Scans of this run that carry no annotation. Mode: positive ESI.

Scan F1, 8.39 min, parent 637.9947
211.0946,80%;
226.9470,88%;
635.4304,54%;
635.4785,100%;
636.4731,55%

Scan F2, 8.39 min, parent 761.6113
64.9696,25%;
101.1160,25%;
151.1108,29%;
165.0565,24%;
215.1759,25%;
220.0690,24%;
227.9620,27%;
271.1376,25%;
297.1187,24%;
319.1450,25%;
351.1840,25%;
404.2817,25%;
445.3094,47%;
446.2857,27%;
501.2808,60%;
503.3028,81%;
503.3869,25%;
549.4114,25%;
603.3986,26%;
610.4434,29%;
624.2581,29%;
640.4369,28%;
695.5138,33%;
742.8098,31%;
743.5342,35%;
757.5169,46%;
759.0432,32%;
759.5641,100%

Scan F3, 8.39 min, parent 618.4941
204.1431,25%;
226.9508,28%;
228.1992,26%;
243.1532,26%;
258.1629,25%;
265.1299,24%;
265.9709,26%;
281.1367,28%;
332.2072,23%;
333.1638,100%;
334.1737,50%;
335.1841,58%;
339.2869,24%;
351.2213,30%;
363.2090,42%;
365.3699,25%;
390.4044,24%;
429.3858,33%;
447.3085,24%;
459.3242,30%;
527.3945,37%;
544.7740,32%;
615.0114,32%;
615.4444,74%;
615.5831,29%;
616.4680,99%;
616.6497,25%;
616.8837,33%

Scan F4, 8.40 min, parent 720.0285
159.0771,19%;
185.8864,21%;
226.9504,53%;
228.9599,22%;
261.1080,20%;
265.9582,32%;
295.1476,22%;
323.1684,20%;
403.2467,32%;
421.2657,22%;
432.9080,24%;
433.2142,20%;
457.2595,19%;
463.2994,20%;
549.4440,20%;
583.9407,23%;
589.8566,20%;
640.4436,59%;
640.9448,55%;
648.4208,19%;
680.9329,21%;
715.4774,20%;
715.5375,23%;
716.4747,39%;
716.5300,75%;
717.3910,22%;
717.4922,100%;
718.4954,86%

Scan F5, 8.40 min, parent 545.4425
71.0189,2%;
97.0993,3%;
104.0829,3%;
105.0701,2%;
109.0619,3%;
121.1046,4%;
135.1154,3%;
140.9592,3%;
153.1244,3%;
157.1019,4%;
163.1107,3%;
164.1151,3%;
185.2362,3%;
191.1449,4%;
205.0504,3%;
235.2064,3%;
237.1164,3%;
261.1450,100%;
262.1505,11%;
265.1477,3%;
291.2014,3%;
292.1828,3%;
335.4079,3%;
347.1892,3%;
475.2718,3%;
479.3513,2%;
543.3988,4%;
543.4161,5%

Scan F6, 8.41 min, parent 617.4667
129.9857,45%;
217.1142,33%;
223.1018,31%;
240.9665,30%;
273.1551,29%;
309.3417,30%;
315.1611,51%;
317.2102,42%;
332.1450,44%;
333.1664,58%;
335.1804,34%;
345.2100,47%;
346.2080,38%;
347.2078,28%;
359.0420,28%;
359.2197,29%;
367.1318,29%;
391.2614,37%;
410.0597,33%;
461.2994,31%;
479.3644,37%;
534.2980,33%;
547.4333,49%;
573.4280,31%;
614.3417,31%;
614.4390,55%;
615.4280,100%;
615.5297,33%

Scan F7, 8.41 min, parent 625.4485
117.0902,25%;
173.1546,100%;
185.1342,26%;
214.1513,49%;
215.1059,25%;
226.8943,27%;
231.1986,47%;
255.1744,30%;
261.1287,27%;
272.1798,27%;
280.1505,25%;
311.2836,33%;
331.1930,44%;
369.2562,37%;
371.2372,52%;
387.2700,32%;
394.3236,29%;
429.3009,35%;
501.3557,30%;
559.4296,27%;
561.4178,41%;
581.2382,31%;
602.3193,33%;
602.4511,27%;
622.4628,64%;
622.9144,31%;
623.4370,68%;
623.4542,47%

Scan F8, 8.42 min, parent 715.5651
168.0926,57%;
187.1547,48%;
197.1274,58%;
211.0880,52%;
227.1310,54%;
262.1561,48%;
361.1946,50%;
361.2245,50%;
362.2488,52%;
375.2097,73%;
401.2300,50%;
401.2818,62%;
417.2511,49%;
431.2000,69%;
433.2173,83%;
434.2252,50%;
459.3174,62%;
493.3980,50%;
519.3456,73%;
528.2980,50%;
643.5181,62%;
647.4821,50%;
680.4501,66%;
684.4659,54%;
704.1464,50%;
711.5115,49%;
713.4804,100%;
713.5192,89%

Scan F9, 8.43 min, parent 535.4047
175.0392,64%;
237.1381,67%;
255.2096,60%;
270.2381,64%;
321.2054,63%;
323.9770,61%;
325.2489,70%;
352.1575,79%;
366.6675,66%;
369.1888,60%;
369.9763,64%;
387.8549,66%;
392.2654,60%;
415.3401,60%;
435.2242,66%;
465.4006,66%;
469.3860,73%;
473.3728,82%;
489.3493,85%;
495.5565,58%;
514.4723,69%;
517.3812,64%;
520.4252,60%;
532.1724,84%;
532.3588,91%;
533.3528,96%;
533.3829,69%;
533.4622,100%

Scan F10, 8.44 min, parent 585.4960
107.9631,23%;
132.9866,28%;
140.9546,21%;
187.1956,19%;
215.1761,23%;
217.0880,18%;
226.9466,29%;
233.2012,18%;
251.1658,18%;
263.2006,20%;
301.1388,21%;
307.1565,21%;
315.0446,18%;
317.1753,63%;
317.2332,24%;
331.2150,23%;
341.1908,22%;
347.2142,18%;
361.1291,19%;
413.4092,23%;
433.2476,20%;
471.7499,18%;
479.3866,21%;
526.4125,19%;
538.2773,22%;
547.4791,19%;
582.4429,26%;
583.4533,100%

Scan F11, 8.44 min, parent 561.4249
109.0693,48%;
114.1531,42%;
147.1140,41%;
149.0961,36%;
158.9619,40%;
185.0876,35%;
226.9455,36%;
233.1556,42%;
233.1890,34%;
243.2153,37%;
262.2851,39%;
265.2322,38%;
291.1841,42%;
294.2432,36%;
302.1775,35%;
305.1801,37%;
307.1910,62%;
364.0486,36%;
376.2914,38%;
384.2915,41%;
463.2581,44%;
473.1763,44%;
474.1588,35%;
528.2391,40%;
543.4014,38%;
559.3947,100%;
559.4786,68%;
559.5684,65%

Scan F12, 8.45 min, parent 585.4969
75.0291,53%;
155.1069,59%;
226.9485,57%;
247.0918,50%;
259.1417,57%;
271.1772,52%;
277.1400,84%;
281.2961,55%;
301.1765,89%;
305.1801,60%;
305.8475,57%;
310.2591,70%;
317.1691,80%;
331.9211,47%;
333.2594,50%;
343.2362,60%;
347.2192,76%;
394.3241,54%;
398.0844,47%;
446.3085,59%;
449.0939,50%;
461.7143,55%;
479.3693,51%;
522.1642,58%;
539.2726,49%;
582.4559,100%;
583.4468,92%;
583.9075,60%

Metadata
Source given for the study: LapTop
Acquired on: maXis
Study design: 47 runs from 96-well plate positions, measured on a maXis instrument.
Title: LapTop v2
MassIVE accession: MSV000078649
